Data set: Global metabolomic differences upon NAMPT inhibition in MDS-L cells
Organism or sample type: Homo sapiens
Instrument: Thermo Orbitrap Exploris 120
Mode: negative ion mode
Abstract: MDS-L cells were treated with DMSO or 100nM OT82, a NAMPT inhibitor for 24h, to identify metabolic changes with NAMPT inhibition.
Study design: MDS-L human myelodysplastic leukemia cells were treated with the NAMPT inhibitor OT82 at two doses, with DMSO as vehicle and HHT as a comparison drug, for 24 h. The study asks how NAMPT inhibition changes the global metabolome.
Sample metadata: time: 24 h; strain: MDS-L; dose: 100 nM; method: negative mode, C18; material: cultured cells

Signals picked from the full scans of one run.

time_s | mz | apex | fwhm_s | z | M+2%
55 | 376.907 | 3.1e4 | 4 | - | -
55 | 180.952 | 2.9e4 | 6 | - | -
55 | 190.955 | 1.5e5 | 5 | - | -
55 | 262.929 | 9.6e4 | 6 | - | -
55 | 248.939 | 9.1e4 | 6 | - | -
55 | 220.945 | 8.1e4 | 6 | - | -
55 | 176.984 | 5.6e4 | 6 | - | -
55 | 254.926 | 5.5e4 | 5 | - | -
55 | 306.937 | 4.9e4 | 5 | - | -
55 | 288.932 | 3.6e4 | 4 | - | -
55 | 488.920 | 3.1e4 | 3 | - | -
55 | 328.901 | 5.3e4 | 5 | - | -
55 | 280.895 | 4.9e4 | 3 | - | -
55 | 392.938 | 4.6e4 | 4 | - | -
55 | 340.945 | 4.5e4 | 4 | - | -
55 | 188.939 | 3.4e4 | 6 | - | -
55 | 378.922 | 3.1e4 | 4 | - | -
55 | 326.901 | 3.1e4 | 5 | - | -
56 | 100.986 | 1.2e5 | 8 | - | -
56 | 182.989 | 1.1e5 | 6 | - | -
56 | 330.917 | 4.6e4 | 5 | - | -
56 | 182.923 | 3.2e4 | 5 | - | -
56 | 248.914 | 3.0e4 | 6 | - | -
56 | 74.962 | 1.6e5 | 9 | - | -
56 | 87.009 | 8.8e4 | 22 | - | -
56 | 118.952 | 7.8e4 | 9 | - | -
56 | 208.921 | 7.1e4 | 6 | - | -
56 | 256.927 | 3.3e4 | 5 | - | -
56 | 180.926 | 8.8e4 | 6 | - | -
56 | 76.959 | 5.4e4 | 9 | - | -
57 | 258.913 | 9.2e4 | 8 | - | -
57 | 228.932 | 6.4e4 | 5 | - | -
57 | 216.928 | 6.0e4 | 10 | - | -
57 | 244.898 | 3.6e4 | 8 | - | -
57 | 234.869 | 3.4e4 | 4 | - | -
57 | 236.931 | 2.9e4 | 9 | - | -
57 | 136.962 | 6.1e4 | 8 | - | -
57 | 206.929 | 3.2e4 | 5 | - | -
58 | 198.892 | 3.3e4 | 7 | - | -
58 | 200.889 | 3.0e4 | 5 | - | -
59 | 154.928 | 1.3e5 | 12 | - | -
59 | 156.925 | 5.1e4 | 11 | - | -
59 | 162.056 | 4.0e4 | 26 | - | -
60 | 176.984 | 3.7e4 | 2 | - | -
60 | 132.946 | 3.2e4 | 9 | - | -
60 | 98.967 | 3.1e4 | 18 | - | -
60 | 121.030 | 1.3e5 | 3 | 1 | -
60 | 136.892 | 1.3e5 | 3 | - | -
60 | 94.925 | 1.8e5 | 10 | - | -
60 | 176.936 | 3.1e4 | 13 | - | -
61 | 164.957 | 1.4e5 | 9 | - | -
61 | 86.025 | 1.1e5 | 13 | - | -
61 | 209.046 | 6.1e4 | 2 | - | -
61 | 195.906 | 4.9e4 | 15 | - | -
61 | 194.906 | 2.8e5 | 41 | - | -
61 | 92.928 | 2.8e5 | 20 | - | -
61 | 129.056 | 1.9e5 | 9 | - | -
62 | 124.040 | 7.9e4 | 14 | - | -
63 | 121.030 | 9.4e4 | 1 | - | -
63 | 96.922 | 3.7e4 | 17 | - | -
63 | 307.112 | 2.1e5 | 3 | 1 | -
63 | 109.041 | 7.5e4 | 14 | - | -
63 | 125.036 | 3.2e4 | 21 | - | -
63 | 136.892 | 1.4e5 | 12 | - | -
63 | 135.895 | 5.1e4 | 24 | - | -
64 | 121.030 | 9.4e4 | 3 | - | -
64 | 127.040 | 3.2e4 | 4 | - | -
64 | 120.032 | 1.0e5 | 2 | - | -
64 | 176.984 | 3.5e4 | 9 | - | -
64 | 178.051 | 3.3e4 | 3 | - | -
64 | 94.925 | 1.5e5 | 2 | - | -
65 | 84.991 | 1.7e5 | 2 | - | -
65 | 75.009 | 1.7e5 | 2 | - | -
65 | 203.023 | 3.3e4 | 12 | - | -
65 | 96.960 | 1.2e5 | 14 | - | -
65 | 91.030 | 4.2e4 | 52 | - | -
66 | 318.974 | 4.6e4 | 29 | - | -
66 | 94.925 | 1.6e5 | 7 | - | -
66 | 210.931 | 6.2e4 | 23 | - | -
67 | 117.929 | 1.3e5 | 14 | - | -
67 | 86.025 | 1.2e5 | 7 | - | -
67 | 316.979 | 1.0e5 | 30 | - | -
67 | 109.041 | 7.6e4 | 5 | - | -
67 | 211.929 | 6.2e4 | 27 | - | -
67 | 201.026 | 1.7e5 | 12 | 1 | -
67 | 121.030 | 1.1e5 | 2 | - | -
68 | 164.072 | 2.1e5 | 15 | - | -
68 | 96.960 | 1.2e5 | 4 | - | -
68 | 120.032 | 1.1e5 | 27 | - | -
68 | 124.040 | 7.5e4 | 5 | - | -
68 | 85.030 | 6.0e4 | 40 | - | -
69 | 118.970 | 8.7e4 | 14 | - | -
69 | 187.010 | 7.8e4 | 14 | - | -
70 | 192.965 | 4.2e4 | 36 | - | -
70 | 121.030 | 1.0e5 | 3 | - | -
70 | 235.979 | 8.8e4 | 48 | - | -
70 | 118.016 | 3.4e4 | 5 | - | -
70 | 299.006 | 6.4e4 | 16 | - | -
70 | 113.024 | 6.4e4 | 8 | - | -
70 | 174.955 | 1.6e5 | 24 | 1 | -
